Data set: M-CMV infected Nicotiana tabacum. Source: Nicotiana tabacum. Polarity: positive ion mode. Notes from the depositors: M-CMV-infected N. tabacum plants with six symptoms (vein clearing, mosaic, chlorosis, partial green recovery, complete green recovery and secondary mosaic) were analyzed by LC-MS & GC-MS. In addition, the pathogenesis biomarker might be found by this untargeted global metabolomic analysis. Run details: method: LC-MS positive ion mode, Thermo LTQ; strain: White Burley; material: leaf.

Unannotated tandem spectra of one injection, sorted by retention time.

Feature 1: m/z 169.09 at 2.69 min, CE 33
141.12 [26]
150.11 [244]
151.09 [1000]

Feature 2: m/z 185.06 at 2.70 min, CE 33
109.07 [122]
109.98 [1000]
138.99 [24]
157.10 [39]
166.09 [58]
167.04 [503]
168.03 [24]

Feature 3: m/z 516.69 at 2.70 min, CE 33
162.06 [33]
163.22 [37]
188.18 [24]
219.17 [243]
220.37 [25]
391.46 [25]
458.90 [35]
459.63 [20]
472.22 [31]
475.14 [262]
476.06 [35]
487.94 [153]
488.64 [107]
494.85 [35]
499.66 [135]
500.47 [1000]
501.19 [679]
502.11 [54]

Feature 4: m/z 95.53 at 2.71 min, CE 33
94.86 [1000]
95.87 [866]

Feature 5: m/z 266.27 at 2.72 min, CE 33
135.91 [170]
234.18 [1000]
235.29 [131]

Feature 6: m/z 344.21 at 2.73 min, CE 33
327.23 [1000]

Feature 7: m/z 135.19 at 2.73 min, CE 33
88.86 [1000]
90.88 [255]
135.03 [235]

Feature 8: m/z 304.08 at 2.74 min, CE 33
111.08 [27]
124.97 [20]
174.17 [113]
199.00 [249]
269.05 [29]
271.26 [28]
272.21 [33]
285.33 [62]
286.43 [640]
287.06 [1000]
288.18 [30]

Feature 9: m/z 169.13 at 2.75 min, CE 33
141.07 [60]
150.06 [354]
151.11 [1000]
152.09 [157]

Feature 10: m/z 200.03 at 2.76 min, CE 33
153.91 [1000]
182.28 [25]
183.01 [96]

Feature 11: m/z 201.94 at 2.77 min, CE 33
153.99 [42]
154.94 [275]
155.91 [1000]
183.93 [38]
184.94 [108]

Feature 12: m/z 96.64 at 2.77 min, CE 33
95.96 [204]
96.96 [1000]
